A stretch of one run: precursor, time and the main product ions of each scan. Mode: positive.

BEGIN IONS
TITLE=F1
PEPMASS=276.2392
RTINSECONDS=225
91.067 19
100.125 7
105.084 100
106.085 7
117.083 27
119.100 10
129.081 8
131.096 13
133.114 70
134.117 16
147.128 28
161.141 8
171.126 8
173.137 7
185.141 13
199.158 9
241.205 12
259.209 7
END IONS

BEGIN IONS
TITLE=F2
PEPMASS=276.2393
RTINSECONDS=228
91.066 11
93.084 12
105.083 52
107.098 10
117.082 24
119.100 100
120.101 16
129.086 8
133.116 15
143.099 9
145.108 6
147.131 7
148.129 6
159.128 8
161.147 14
199.170 6
241.208 12
259.215 9
END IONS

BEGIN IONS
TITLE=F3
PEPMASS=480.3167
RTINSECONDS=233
95.100 4
104.120 4
125.014 9
149.142 3
181.035 4
184.082 11
201.172 3
240.108 4
247.261 3
265.265 5
266.246 3
308.299 22
309.297 7
337.284 5
339.294 100
340.296 14
341.283 16
419.270 4
END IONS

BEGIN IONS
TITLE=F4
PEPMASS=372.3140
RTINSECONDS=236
109.119 5
133.108 5
144.116 13
211.221 6
229.223 6
313.250 21
314.255 8
372.316 100
END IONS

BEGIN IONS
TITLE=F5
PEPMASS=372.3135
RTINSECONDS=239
85.041 5
125.020 5
144.115 7
292.224 3
313.243 31
314.239 9
372.314 100
END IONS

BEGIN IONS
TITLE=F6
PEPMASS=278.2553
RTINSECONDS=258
91.070 17
93.085 20
95.100 100
105.084 23
107.099 22
109.113 31
117.082 11
119.100 17
121.115 20
123.129 7
131.098 13
133.113 10
135.128 11
145.115 11
147.127 12
149.144 13
261.229 32
262.232 10
END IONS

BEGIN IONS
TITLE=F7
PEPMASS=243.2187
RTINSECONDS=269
102.104 100
119.102 28
230.160 24
END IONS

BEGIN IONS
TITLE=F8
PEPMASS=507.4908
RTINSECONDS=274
95.100 7
97.112 9
100.093 7
109.116 5
114.105 9
121.115 7
123.130 5
125.108 8
128.121 6
135.130 11
149.142 7
219.220 24
220.224 5
237.229 25
238.229 5
254.256 100
255.257 19
367.324 5
END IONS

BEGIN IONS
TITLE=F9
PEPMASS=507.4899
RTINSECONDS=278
95.106 6
97.084 6
100.092 6
104.121 11
111.095 18
114.102 11
135.130 8
149.145 9
163.158 8
184.081 18
219.220 19
236.240 7
237.230 30
254.253 100
255.258 21
256.263 6
367.322 17
368.339 7
END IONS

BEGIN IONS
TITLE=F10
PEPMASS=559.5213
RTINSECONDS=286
95.100 34
97.112 10
107.099 14
109.115 27
111.098 8
119.099 11
121.115 9
123.128 13
133.112 15
135.129 9
147.127 10
161.143 8
245.235 56
246.237 11
263.244 100
264.248 21
280.270 44
281.276 9
END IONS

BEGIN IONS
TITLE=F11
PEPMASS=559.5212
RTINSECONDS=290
93.084 8
95.100 35
97.113 8
107.099 11
109.115 29
114.106 9
119.100 10
121.115 12
123.129 15
133.113 15
135.129 11
147.128 10
161.143 8
245.235 49
246.237 9
263.245 100
264.247 21
280.271 40
END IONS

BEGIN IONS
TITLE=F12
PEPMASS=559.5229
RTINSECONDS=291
93.084 7
95.100 30
97.114 6
107.100 10
109.115 20
119.099 8
121.114 9
123.129 10
133.114 10
135.129 8
147.128 9
161.143 7
245.235 42
246.237 9
263.246 100
264.248 17
280.271 36
281.275 7
END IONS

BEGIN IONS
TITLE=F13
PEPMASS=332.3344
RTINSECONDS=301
91.069 20
119.096 5
120.103 5
240.276 81
241.286 5
332.337 100
END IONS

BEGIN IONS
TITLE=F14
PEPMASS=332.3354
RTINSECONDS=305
91.068 13
92.068 5
240.277 33
241.281 11
242.287 3
256.287 3
332.336 100
END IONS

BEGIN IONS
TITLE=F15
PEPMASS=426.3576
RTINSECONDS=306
85.045 14
125.013 9
144.116 9
145.108 4
184.087 8
255.159 3
265.260 4
266.270 5
269.180 5
283.200 5
311.229 4
367.287 21
368.285 4
419.195 4
424.343 24
426.360 100
END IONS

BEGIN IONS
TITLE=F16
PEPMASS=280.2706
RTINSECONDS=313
91.067 8
93.082 10
95.100 17
96.101 6
97.079 7
100.086 5
105.085 10
107.100 5
109.115 21
110.120 6
121.116 4
147.122 5
161.150 5
203.184 5
245.239 13
263.246 13
264.232 5
280.272 100
END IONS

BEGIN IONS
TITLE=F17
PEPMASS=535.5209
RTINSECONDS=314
245.234 4
256.271 100
257.274 15
263.246 4
278.252 11
280.271 21
281.275 3
282.283 3
END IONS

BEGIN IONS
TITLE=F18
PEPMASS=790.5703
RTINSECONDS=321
125.013 11
184.084 100
185.087 6
341.311 2
649.519 3
651.536 14
652.539 5
END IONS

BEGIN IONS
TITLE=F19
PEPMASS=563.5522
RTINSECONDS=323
95.100 5
97.114 5
100.090 4
107.099 4
109.115 5
114.106 5
121.115 6
128.120 4
135.130 8
139.125 3
149.144 4
240.270 3
247.251 33
248.252 6
265.261 32
266.263 5
282.288 100
283.290 21
END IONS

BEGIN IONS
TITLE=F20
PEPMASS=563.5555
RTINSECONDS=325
95.100 5
97.114 4
100.090 3
107.100 3
109.115 3
114.106 4
121.115 5
128.120 3
135.130 7
139.125 3
149.145 4
240.270 3
247.252 29
248.254 6
265.261 31
266.263 5
282.289 100
283.290 20
END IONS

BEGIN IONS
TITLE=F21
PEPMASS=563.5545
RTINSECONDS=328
95.100 5
97.114 4
100.090 4
107.100 4
109.115 4
114.106 4
121.115 5
128.120 4
135.129 7
139.125 3
149.145 4
240.271 3
247.251 30
248.253 5
265.261 31
266.263 5
282.288 100
283.290 20
END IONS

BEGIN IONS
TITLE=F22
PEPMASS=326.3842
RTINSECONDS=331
135.131 1
184.221 2
186.233 15
187.234 3
265.286 1
282.282 2
283.282 1
326.385 100
END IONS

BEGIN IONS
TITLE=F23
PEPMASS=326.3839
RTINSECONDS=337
114.109 1
184.212 2
186.231 11
187.235 2
240.279 2
247.248 2
265.267 1
282.283 3
283.284 3
326.385 100
END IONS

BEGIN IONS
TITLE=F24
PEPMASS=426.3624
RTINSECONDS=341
125.006 21
133.075 15
184.083 40
185.080 26
247.254 12
265.264 37
266.262 22
283.272 61
284.297 19
285.276 13
350.347 16
367.287 100
368.297 22
369.305 76
423.434 20
END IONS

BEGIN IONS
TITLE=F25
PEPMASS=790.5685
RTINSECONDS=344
125.012 11
184.085 100
185.088 6
341.312 3
354.284 2
649.521 3
651.538 15
652.538 5
END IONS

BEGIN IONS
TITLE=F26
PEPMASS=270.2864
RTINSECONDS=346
102.105 10
144.146 5
270.284 100
END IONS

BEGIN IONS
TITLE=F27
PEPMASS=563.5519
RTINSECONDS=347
95.102 4
97.115 7
100.088 7
107.100 6
109.113 6
114.105 7
121.113 6
123.130 4
125.111 5
135.133 7
184.083 5
247.252 27
248.254 6
265.260 36
266.263 6
282.286 100
283.290 27
425.336 5
END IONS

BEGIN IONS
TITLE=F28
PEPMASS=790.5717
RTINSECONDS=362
125.014 11
184.085 100
185.087 6
341.311 3
354.283 2
649.524 3
651.536 18
652.539 6
END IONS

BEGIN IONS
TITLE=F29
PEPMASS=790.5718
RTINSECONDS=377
125.013 11
184.085 100
185.085 5
341.310 3
354.283 2
649.520 4
651.535 15
652.538 5
END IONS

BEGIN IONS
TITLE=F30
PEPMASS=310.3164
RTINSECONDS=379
91.069 22
93.084 58
95.099 43
100.089 60
107.101 72
109.114 32
111.096 53
114.105 58
121.114 32
125.112 29
135.133 23
149.144 23
268.310 49
275.282 57
292.308 20
293.293 36
294.290 22
310.316 100
END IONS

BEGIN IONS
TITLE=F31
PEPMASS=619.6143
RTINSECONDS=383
95.101 6
97.114 11
100.091 6
107.099 4
109.115 6
114.106 6
121.114 5
128.121 4
135.129 6
184.085 4
268.286 5
275.282 40
276.285 8
293.292 37
294.294 7
310.316 100
311.322 25
312.324 4
END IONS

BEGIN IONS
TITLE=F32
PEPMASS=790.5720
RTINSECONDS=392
125.013 11
184.085 100
185.086 6
341.311 3
354.282 2
385.278 2
649.522 4
651.537 18
652.539 5
END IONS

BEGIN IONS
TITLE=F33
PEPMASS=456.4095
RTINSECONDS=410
85.043 14
90.077 5
144.115 7
184.079 3
187.089 5
313.299 4
325.319 6
397.336 31
398.343 14
454.388 16
456.405 100
END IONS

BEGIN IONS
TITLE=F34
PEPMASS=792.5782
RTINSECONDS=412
125.013 10
184.085 100
185.086 4
341.311 3
354.283 2
649.519 4
651.536 19
652.540 9
653.548 4
END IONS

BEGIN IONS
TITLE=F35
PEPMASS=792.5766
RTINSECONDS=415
125.012 8
184.085 100
185.085 5
341.310 4
354.283 3
649.522 3
650.524 2
651.536 24
652.538 11
653.549 5
END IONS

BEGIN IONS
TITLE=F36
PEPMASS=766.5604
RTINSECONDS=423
91.069 4
105.084 5
109.114 3
119.097 5
125.013 8
184.084 100
185.086 10
313.281 5
330.283 5
339.294 9
341.309 18
342.314 4
623.505 21
624.506 15
625.518 20
626.527 9
627.537 22
628.544 6
END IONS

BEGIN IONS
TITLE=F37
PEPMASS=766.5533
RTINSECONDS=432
95.100 3
105.083 4
119.100 5
125.013 8
184.085 100
185.087 6
186.090 4
313.285 4
330.285 5
339.295 7
341.311 17
354.285 3
623.502 17
624.508 9
625.519 17
626.522 7
627.534 19
628.544 5
END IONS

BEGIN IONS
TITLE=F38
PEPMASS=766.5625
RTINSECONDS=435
91.071 3
95.099 3
109.114 3
117.084 3
125.011 8
184.084 100
185.086 6
186.090 3
313.278 4
330.283 5
339.297 6
341.309 18
623.505 18
624.504 12
625.519 15
626.523 9
627.533 18
628.541 6
END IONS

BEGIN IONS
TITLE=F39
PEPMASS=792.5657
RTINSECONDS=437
91.070 3
117.083 3
119.100 2
125.012 11
131.098 3
184.084 100
185.087 7
310.318 3
341.312 6
354.283 4
385.277 2
649.521 5
650.529 3
651.536 34
652.539 17
653.545 7
END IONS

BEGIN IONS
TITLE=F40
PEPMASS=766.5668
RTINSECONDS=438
91.068 5
95.099 4
105.083 4
119.100 4
125.013 10
184.084 100
185.084 5
282.290 4
313.281 6
330.286 7
339.291 12
341.309 26
623.503 22
624.511 13
625.521 19
626.525 11
627.536 35
628.539 10
END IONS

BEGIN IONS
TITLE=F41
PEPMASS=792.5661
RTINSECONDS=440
91.068 3
105.084 3
125.012 8
184.084 100
185.086 6
186.086 2
310.319 3
341.311 7
354.284 4
385.279 2
649.520 5
650.529 2
651.537 33
652.541 14
653.550 8
END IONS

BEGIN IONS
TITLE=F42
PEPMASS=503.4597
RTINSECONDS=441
96.103 2
123.130 30
364.325 27
365.332 5
366.343 7
384.359 2
402.377 9
430.373 87
431.378 26
432.390 29
433.391 4
503.459 100
END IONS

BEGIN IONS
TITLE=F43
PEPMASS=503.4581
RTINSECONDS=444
95.100 4
110.075 5
123.130 30
124.133 4
364.328 35
365.327 8
366.339 10
430.371 96
431.376 30
432.388 31
433.390 4
503.459 100
END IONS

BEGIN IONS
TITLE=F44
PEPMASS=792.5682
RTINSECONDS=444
91.068 4
95.099 3
105.084 4
117.085 3
125.012 12
131.099 3
145.113 3
184.084 100
185.087 7
310.315 3
341.310 7
354.285 7
385.278 4
649.521 7
650.522 4
651.535 39
652.538 18
653.545 8
END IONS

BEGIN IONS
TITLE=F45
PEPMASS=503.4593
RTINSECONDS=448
110.073 5
123.130 20
124.130 2
138.100 2
364.327 32
365.328 6
366.338 7
367.340 2
402.377 3
430.372 81
431.373 25
432.387 30
433.389 3
503.459 100
END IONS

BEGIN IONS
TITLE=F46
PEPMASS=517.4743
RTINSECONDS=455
110.071 2
123.130 44
180.110 2
191.188 2
220.149 2
250.193 2
294.239 2
376.326 7
378.341 15
379.345 5
380.359 2
442.369 16
443.375 5
444.386 72
445.388 25
446.399 9
515.461 22
517.473 100
END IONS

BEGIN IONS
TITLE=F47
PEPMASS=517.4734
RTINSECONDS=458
95.102 2
110.077 4
123.129 35
124.134 4
361.314 2
376.333 3
378.341 13
379.341 4
380.352 1
442.370 11
443.377 5
444.386 65
445.389 21
446.399 7
447.395 3
501.456 1
515.458 13
517.475 100
END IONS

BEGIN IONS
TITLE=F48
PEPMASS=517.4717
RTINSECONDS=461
95.101 2
97.118 2
110.076 3
123.130 31
124.130 4
210.159 2
376.330 2
378.344 18
379.343 4
380.354 3
442.367 8
443.373 4
444.386 68
445.389 22
446.401 12
447.405 2
515.459 12
517.474 100
END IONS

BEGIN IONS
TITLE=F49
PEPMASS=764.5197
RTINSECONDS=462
125.012 13
184.084 100
185.086 13
186.088 4
339.295 3
341.311 4
623.504 10
624.504 4
625.517 10
627.534 3
END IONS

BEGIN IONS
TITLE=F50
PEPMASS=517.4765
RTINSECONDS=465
109.119 2
123.131 26
124.133 5
168.114 2
182.127 3
376.329 3
378.344 12
379.347 4
380.356 6
416.396 3
442.371 3
443.374 2
444.386 64
445.392 19
446.403 22
447.404 4
515.457 9
517.476 100
END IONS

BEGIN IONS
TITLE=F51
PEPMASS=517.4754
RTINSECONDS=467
95.100 4
109.115 2
119.099 2
123.130 31
124.134 5
166.095 2
168.109 3
378.340 18
379.350 3
380.353 6
442.374 10
443.383 2
444.386 77
445.389 23
446.401 35
447.407 8
515.463 10
517.474 100
END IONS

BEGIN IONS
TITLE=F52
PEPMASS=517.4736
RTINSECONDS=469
95.100 5
107.100 3
123.130 38
124.133 4
165.098 3
378.342 26
379.342 5
380.355 12
416.403 3
418.402 3
442.370 7
443.374 3
444.385 79
445.388 24
446.400 30
447.398 8
515.463 12
517.475 100
END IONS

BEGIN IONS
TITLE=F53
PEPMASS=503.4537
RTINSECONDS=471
123.131 37
364.328 24
365.323 7
366.347 10
418.379 4
430.370 71
431.373 23
432.385 23
433.379 7
503.459 100
END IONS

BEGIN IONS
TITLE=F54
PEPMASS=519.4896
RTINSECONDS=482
123.131 35
153.175 3
154.092 4
168.110 5
180.110 4
182.125 3
280.025 3
378.343 7
379.339 3
380.359 15
418.422 3
444.385 34
445.387 9
446.400 49
447.410 15
448.405 6
517.474 35
519.492 100
END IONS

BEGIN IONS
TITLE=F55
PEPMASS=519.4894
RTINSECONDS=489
95.074 6
109.119 7
123.130 31
210.158 6
224.172 5
378.347 11
380.358 10
381.356 6
444.384 19
445.397 5
446.404 57
447.405 34
502.549 7
517.475 26
519.489 100
END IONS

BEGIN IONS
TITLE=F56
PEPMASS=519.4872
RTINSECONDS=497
123.129 54
180.115 7
210.167 8
378.337 8
380.354 18
381.365 6
418.407 9
444.383 26
445.394 18
446.404 66
447.401 34
448.394 10
517.477 45
519.491 100
END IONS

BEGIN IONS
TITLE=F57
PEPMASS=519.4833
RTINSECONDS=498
123.133 25
154.097 8
378.350 10
379.345 6
444.391 20
445.394 16
446.401 100
447.402 42
517.475 46
END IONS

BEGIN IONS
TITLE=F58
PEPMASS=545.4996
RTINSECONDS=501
123.128 36
124.129 13
264.269 5
404.337 8
406.369 23
407.381 10
408.389 8
470.393 15
472.417 69
473.424 20
474.427 25
475.432 13
543.494 5
545.503 100
END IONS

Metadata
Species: Mus musculus
Acquired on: micrOTOF-Q II
Preparation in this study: Heart tissue extracted into aqueous and organic phases; analysed by LC-MS on a micrOTOF-Q II.
Material: heart tissue
Strain: C3H/HeJ
Treatment: infected with Trypanosoma cruzi
Extract: organic
Data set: Determinants of Chagas disease progression
